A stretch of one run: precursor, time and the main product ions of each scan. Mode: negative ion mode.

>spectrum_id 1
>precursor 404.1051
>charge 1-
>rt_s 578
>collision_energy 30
M/Z	Rel. Int.
61.987	999
214.538	32

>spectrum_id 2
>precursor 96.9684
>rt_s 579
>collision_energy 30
M/Z	Rel. Int.
78.958	999
96.968	159

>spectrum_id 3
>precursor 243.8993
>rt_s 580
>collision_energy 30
M/Z	Rel. Int.
61.987	999
197.906	367
243.899	397

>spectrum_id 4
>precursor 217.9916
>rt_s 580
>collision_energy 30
M/Z	Rel. Int.
71.013	35
115.003	227
133.013	999

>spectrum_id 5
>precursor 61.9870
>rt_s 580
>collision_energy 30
M/Z	Rel. Int.
61.987	999

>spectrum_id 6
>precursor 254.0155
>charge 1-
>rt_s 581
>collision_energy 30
M/Z	Rel. Int.
61.987	999
179.924	29
216.384	56
216.408	30

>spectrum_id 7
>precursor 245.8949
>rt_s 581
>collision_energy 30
M/Z	Rel. Int.
61.987	999
199.901	392
245.895	402

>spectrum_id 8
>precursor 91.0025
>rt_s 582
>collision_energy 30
M/Z	Rel. Int.
70.226	866
78.838	999

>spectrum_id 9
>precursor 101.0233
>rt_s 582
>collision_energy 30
M/Z	Rel. Int.
59.013	783
73.028	999
73.911	144
101.024	361

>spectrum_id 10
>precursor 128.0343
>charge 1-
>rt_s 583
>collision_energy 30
M/Z	Rel. Int.
56.128	14
128.034	999

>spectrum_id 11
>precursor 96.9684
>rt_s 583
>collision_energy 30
M/Z	Rel. Int.
78.958	999
96.968	137

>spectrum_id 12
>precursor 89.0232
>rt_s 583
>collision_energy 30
M/Z	Rel. Int.
72.646	195
84.540	188
84.576	212
87.264	197
89.023	999

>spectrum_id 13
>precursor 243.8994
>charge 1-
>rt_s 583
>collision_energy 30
M/Z	Rel. Int.
61.987	999
197.906	444
243.899	440

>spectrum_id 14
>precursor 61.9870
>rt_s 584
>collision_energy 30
M/Z	Rel. Int.
61.987	999

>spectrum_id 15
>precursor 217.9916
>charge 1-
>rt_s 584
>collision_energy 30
M/Z	Rel. Int.
61.987	33
71.013	26
115.003	209
125.891	25
133.013	999
171.885	64

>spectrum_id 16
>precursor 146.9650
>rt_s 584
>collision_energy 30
M/Z	Rel. Int.
61.987	999
85.028	23
87.008	87

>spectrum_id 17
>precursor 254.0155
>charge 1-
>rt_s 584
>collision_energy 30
M/Z	Rel. Int.
55.154	23
61.987	999
213.645	42
213.670	142

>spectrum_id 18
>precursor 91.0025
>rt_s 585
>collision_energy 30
M/Z	Rel. Int.
63.414	999

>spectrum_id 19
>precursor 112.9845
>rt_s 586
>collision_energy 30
M/Z	Rel. Int.
58.182	999
76.746	790
76.808	781
81.146	828
92.597	827

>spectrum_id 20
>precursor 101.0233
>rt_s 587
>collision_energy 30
M/Z	Rel. Int.
59.013	866
59.977	166
73.028	999
76.047	198
101.023	397

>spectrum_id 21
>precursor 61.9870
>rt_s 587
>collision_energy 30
M/Z	Rel. Int.
61.987	999

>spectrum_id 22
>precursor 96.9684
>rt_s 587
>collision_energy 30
M/Z	Rel. Int.
78.958	999
79.956	50
96.968	129

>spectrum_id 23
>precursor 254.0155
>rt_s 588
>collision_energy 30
M/Z	Rel. Int.
61.987	999
87.932	22
221.695	21

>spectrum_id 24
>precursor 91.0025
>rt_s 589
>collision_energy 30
M/Z	Rel. Int.
50.383	820
51.023	816
53.216	843
56.395	999
74.540	796
87.136	879

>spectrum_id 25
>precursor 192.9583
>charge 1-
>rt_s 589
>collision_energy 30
M/Z	Rel. Int.
61.987	999
148.968	121
164.963	843
192.959	143

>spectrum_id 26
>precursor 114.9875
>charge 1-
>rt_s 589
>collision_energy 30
M/Z	Rel. Int.
58.998	26
70.998	54
86.993	187
102.988	999

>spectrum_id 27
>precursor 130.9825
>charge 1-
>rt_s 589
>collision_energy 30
M/Z	Rel. Int.
64.912	102
70.375	118
102.987	999
120.823	112

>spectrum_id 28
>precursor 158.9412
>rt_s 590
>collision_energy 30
M/Z	Rel. Int.
70.998	38
86.993	113
102.988	313
114.988	145
130.983	999

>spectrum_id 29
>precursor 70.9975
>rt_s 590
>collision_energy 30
M/Z	Rel. Int.
51.237	928
51.469	865
55.356	828
56.463	943
56.737	812
59.281	886
59.594	876
62.053	970
62.069	814
62.107	999
62.545	799
63.034	883
64.123	947
64.908	828
65.849	900
67.315	862
67.830	842
67.862	884

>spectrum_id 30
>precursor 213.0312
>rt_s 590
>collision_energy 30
M/Z	Rel. Int.
64.969	999
73.032	493
149.116	590
166.942	825

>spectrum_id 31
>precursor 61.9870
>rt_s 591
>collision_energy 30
M/Z	Rel. Int.
61.987	999

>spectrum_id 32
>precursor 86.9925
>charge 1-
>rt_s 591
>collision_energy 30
M/Z	Rel. Int.
52.301	156
74.992	999
80.323	174

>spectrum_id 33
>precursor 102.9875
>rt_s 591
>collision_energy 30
M/Z	Rel. Int.
74.992	999
87.849	143

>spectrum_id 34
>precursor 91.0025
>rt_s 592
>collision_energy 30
M/Z	Rel. Int.
58.939	999
73.394	859

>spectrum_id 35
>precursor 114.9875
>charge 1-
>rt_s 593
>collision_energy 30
M/Z	Rel. Int.
70.998	68
86.993	215
102.988	999

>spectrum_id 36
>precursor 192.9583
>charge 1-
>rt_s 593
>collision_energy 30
M/Z	Rel. Int.
61.987	976
148.968	46
164.963	999
192.958	169

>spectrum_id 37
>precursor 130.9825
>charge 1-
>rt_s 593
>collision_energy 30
M/Z	Rel. Int.
81.286	123
101.572	119
102.988	999
119.072	124

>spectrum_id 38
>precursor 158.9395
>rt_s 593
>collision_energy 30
M/Z	Rel. Int.
70.998	34
86.993	99
102.988	297
114.988	140
130.983	999

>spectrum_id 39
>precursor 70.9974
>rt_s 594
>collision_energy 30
M/Z	Rel. Int.
57.440	999

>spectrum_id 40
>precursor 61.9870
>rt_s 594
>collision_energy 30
M/Z	Rel. Int.
61.987	999

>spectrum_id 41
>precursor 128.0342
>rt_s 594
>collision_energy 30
M/Z	Rel. Int.
71.214	20
86.516	18
97.957	20
106.512	25
128.034	999

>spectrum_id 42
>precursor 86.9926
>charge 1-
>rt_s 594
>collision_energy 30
M/Z	Rel. Int.
51.061	419
74.992	999

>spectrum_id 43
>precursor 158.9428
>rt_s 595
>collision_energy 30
M/Z	Rel. Int.
70.998	36
86.993	111
102.988	308
114.988	137
130.983	999

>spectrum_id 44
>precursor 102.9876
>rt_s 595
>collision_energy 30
M/Z	Rel. Int.
74.993	999
87.171	289

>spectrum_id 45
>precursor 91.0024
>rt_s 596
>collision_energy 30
M/Z	Rel. Int.
52.012	912
53.554	753
61.109	851
64.053	775
65.105	838
71.283	857
84.764	806
87.814	999

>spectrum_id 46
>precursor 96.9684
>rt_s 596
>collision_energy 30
M/Z	Rel. Int.
78.958	999
79.956	35
86.050	25
96.968	122

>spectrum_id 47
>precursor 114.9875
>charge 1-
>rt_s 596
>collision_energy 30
M/Z	Rel. Int.
58.998	20
70.998	59
86.993	170
102.988	999

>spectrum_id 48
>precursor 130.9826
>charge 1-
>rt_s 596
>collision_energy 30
M/Z	Rel. Int.
50.363	227
54.932	282
61.045	248
64.110	233
95.264	257
102.988	999

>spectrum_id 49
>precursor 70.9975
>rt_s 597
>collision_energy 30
M/Z	Rel. Int.
53.485	999

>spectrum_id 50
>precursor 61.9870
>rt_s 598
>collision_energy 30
M/Z	Rel. Int.
61.987	999

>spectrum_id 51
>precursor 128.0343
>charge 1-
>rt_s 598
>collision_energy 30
M/Z	Rel. Int.
117.556	15
128.034	999

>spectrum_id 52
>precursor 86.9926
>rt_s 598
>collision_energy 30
M/Z	Rel. Int.
56.913	772
74.664	870
79.947	999

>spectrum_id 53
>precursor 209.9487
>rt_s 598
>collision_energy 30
M/Z	Rel. Int.
61.987	999
209.949	629

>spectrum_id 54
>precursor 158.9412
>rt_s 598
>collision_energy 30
M/Z	Rel. Int.
70.998	37
86.993	111
102.988	310
114.988	135
130.983	999

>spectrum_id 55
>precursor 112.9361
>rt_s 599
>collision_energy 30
M/Z	Rel. Int.
62.056	28
79.956	143
88.758	26
112.936	999

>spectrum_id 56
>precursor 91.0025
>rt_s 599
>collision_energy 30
M/Z	Rel. Int.
52.876	999
79.985	971

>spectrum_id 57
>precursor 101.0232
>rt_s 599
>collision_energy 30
M/Z	Rel. Int.
55.031	192
59.013	446
73.028	999
101.023	286

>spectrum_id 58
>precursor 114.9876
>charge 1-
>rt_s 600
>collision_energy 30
M/Z	Rel. Int.
70.997	30
86.993	91
102.988	999

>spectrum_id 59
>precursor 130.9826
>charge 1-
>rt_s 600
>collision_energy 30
M/Z	Rel. Int.
51.040	408
95.002	397
102.987	999
118.965	453

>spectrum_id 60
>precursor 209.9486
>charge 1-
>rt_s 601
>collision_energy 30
M/Z	Rel. Int.
61.987	999
209.949	747

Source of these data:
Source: Arabidopsis thaliana
MS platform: Thermo Q Exactive HF hybrid Orbitrap
Preparation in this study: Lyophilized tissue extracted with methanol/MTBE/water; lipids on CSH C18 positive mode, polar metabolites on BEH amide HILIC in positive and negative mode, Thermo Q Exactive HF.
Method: HILIC amide, negative mode
Material: plant tissue
Title: Arabidopsis Nit1 knockout metabolomics
Accession: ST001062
